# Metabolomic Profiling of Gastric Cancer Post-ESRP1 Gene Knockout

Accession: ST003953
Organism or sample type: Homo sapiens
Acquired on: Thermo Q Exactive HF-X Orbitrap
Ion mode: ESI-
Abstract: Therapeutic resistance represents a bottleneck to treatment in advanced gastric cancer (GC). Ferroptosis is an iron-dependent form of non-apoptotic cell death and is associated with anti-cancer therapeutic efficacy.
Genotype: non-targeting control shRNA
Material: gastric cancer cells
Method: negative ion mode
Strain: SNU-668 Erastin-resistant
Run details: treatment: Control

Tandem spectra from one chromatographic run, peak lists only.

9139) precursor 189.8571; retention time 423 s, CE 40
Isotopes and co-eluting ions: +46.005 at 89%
61.987 <28.4>
127.869 <3.5>
132.922 <4.5>
143.864 <100.0>
145.862 <15.9>
161.875 <12.4>
189.859 <10.2>

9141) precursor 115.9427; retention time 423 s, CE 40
99.925 <100.0>
100.925 <10.5>

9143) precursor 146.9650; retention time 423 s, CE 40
61.987 <100.0>

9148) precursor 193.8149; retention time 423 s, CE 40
158.846 <10.1>
160.841 <100.0>
193.815 <4.4>

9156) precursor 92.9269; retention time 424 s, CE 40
92.927 <100.0>

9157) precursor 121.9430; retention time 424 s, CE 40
61.987 <100.0>
121.942 <4.1>

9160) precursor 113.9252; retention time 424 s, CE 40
97.930 <10.7>
99.925 <100.0>
113.925 <35.7>

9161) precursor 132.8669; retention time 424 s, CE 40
99.925 <18.6>
100.933 <16.5>
115.920 <100.0>
116.920 <13.5>
132.867 <32.3>

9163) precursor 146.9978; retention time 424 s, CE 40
61.987 <100.0>

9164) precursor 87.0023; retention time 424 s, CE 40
74.092 <1.3>
87.002 <100.0>

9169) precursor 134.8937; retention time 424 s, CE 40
61.987 <1.1>
99.925 <4.3>
134.894 <100.0>

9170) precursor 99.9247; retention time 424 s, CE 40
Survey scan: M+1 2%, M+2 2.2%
83.930 <0.9>
99.925 <100.0>

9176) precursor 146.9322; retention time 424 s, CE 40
61.987 <100.0>

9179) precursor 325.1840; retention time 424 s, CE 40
50.967 <1.9>
51.998 <2.1>
61.987 <12.7>
80.042 <2.5>
92.927 <19.8>
94.923 <3.1>
104.085 <2.2>
119.946 <11.7>
121.943 <4.2>
146.864 <2.1>
146.964 <2.7>
150.813 <1.8>
170.005 <2.0>
183.011 <37.3>
184.018 <7.3>
268.803 <3.2>
303.055 <2.2>
303.123 <3.6>
325.184 <100.0>

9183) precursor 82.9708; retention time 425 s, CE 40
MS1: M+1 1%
51.106 <100.0>
62.400 <97.7>

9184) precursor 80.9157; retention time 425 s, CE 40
80.893 <0.6>
80.916 <100.0>
80.938 <0.8>

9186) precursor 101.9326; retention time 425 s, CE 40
61.987 <7.0>
74.960 <10.1>
101.934 <100.0>

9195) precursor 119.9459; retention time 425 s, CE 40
61.987 <100.0>
119.946 <3.4>

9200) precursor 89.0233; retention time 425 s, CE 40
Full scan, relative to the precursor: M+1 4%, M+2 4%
53.637 <2.3>
71.012 <2.8>
89.023 <100.0>

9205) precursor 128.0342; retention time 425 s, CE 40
61.987 <100.0>
112.078 <4.0>
128.034 <29.4>

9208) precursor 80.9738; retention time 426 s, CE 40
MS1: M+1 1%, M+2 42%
80.916 <100.0>
80.937 <0.7>

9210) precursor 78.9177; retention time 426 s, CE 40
78.918 <100.0>
78.938 <0.9>

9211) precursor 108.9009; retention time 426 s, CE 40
73.767 <16.0>
80.067 <18.2>
99.563 <15.6>
108.901 <100.0>

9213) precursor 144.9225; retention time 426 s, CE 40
61.987 <100.0>

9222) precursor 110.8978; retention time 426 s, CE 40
61.298 <18.8>
68.994 <79.4>
110.898 <100.0>

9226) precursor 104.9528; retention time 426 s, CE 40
51.553 <91.0>
52.216 <80.7>
54.550 <93.6>
57.531 <96.6>
61.120 <84.7>
61.929 <81.2>
65.555 <92.8>
68.267 <81.3>
74.751 <87.5>
82.289 <86.1>
83.311 <91.4>
83.492 <72.6>
84.441 <85.0>
85.834 <100.0>
87.980 <85.2>
95.446 <82.8>
96.950 <75.6>

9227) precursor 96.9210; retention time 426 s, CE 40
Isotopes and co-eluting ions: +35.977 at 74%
50.453 <5.3>
52.705 <5.1>
78.958 <16.6>
90.144 <6.9>
96.921 <100.0>

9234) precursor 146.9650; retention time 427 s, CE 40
61.987 <100.0>

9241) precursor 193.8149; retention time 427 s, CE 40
158.846 <10.6>
160.841 <100.0>
193.815 <3.8>

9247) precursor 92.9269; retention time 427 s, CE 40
92.927 <100.0>

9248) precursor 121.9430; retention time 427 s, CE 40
61.987 <100.0>
121.943 <4.1>

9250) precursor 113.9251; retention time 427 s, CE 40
97.930 <10.8>
99.925 <100.0>
113.925 <35.4>

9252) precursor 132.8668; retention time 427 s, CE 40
99.925 <20.8>
100.933 <18.0>
115.920 <100.0>
116.920 <15.0>
132.867 <34.2>

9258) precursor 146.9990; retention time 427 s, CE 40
61.987 <100.0>

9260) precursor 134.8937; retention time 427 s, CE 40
61.987 <1.2>
99.925 <4.3>
134.894 <100.0>

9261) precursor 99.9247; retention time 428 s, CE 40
83.930 <0.6>
99.925 <100.0>

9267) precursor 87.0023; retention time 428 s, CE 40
62.078 <1.4>
64.394 <1.3>
87.002 <100.0>

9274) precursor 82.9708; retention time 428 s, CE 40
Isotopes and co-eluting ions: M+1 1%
50.704 <100.0>

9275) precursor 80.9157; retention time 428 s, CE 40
80.916 <100.0>
80.939 <0.7>

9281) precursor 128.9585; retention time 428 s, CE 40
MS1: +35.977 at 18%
61.987 <100.0>
98.938 <4.3>
113.925 <27.0>

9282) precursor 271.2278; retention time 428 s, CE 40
61.988 <6.2>
92.927 <37.9>
94.924 <100.0>
96.921 <24.8>
152.882 <19.4>
154.880 <14.8>
212.837 <10.4>
225.221 <43.8>
226.223 <6.0>
271.228 <80.3>

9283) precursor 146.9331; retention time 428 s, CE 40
61.987 <100.0>

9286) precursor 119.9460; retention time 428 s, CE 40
61.987 <100.0>
119.946 <3.2>

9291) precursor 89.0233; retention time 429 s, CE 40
55.935 <3.1>
65.983 <2.4>
71.013 <3.2>
89.023 <100.0>

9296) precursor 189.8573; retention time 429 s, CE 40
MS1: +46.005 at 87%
61.987 <22.3>
80.059 <3.1>
121.943 <4.4>
143.864 <100.0>
144.866 <3.4>
145.861 <13.8>
161.874 <10.6>
189.856 <11.4>

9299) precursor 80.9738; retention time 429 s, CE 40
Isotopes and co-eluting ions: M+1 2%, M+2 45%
80.916 <100.0>
80.939 <0.7>

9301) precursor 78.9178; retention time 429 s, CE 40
78.918 <100.0>
78.940 <0.7>

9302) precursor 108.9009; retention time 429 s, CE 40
80.068 <15.6>
108.901 <100.0>

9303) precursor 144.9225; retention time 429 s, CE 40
61.987 <100.0>

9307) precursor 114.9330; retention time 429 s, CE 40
99.925 <100.0>
100.925 <7.1>
114.933 <4.7>

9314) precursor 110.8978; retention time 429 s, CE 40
68.995 <67.1>
90.114 <16.5>
110.898 <100.0>
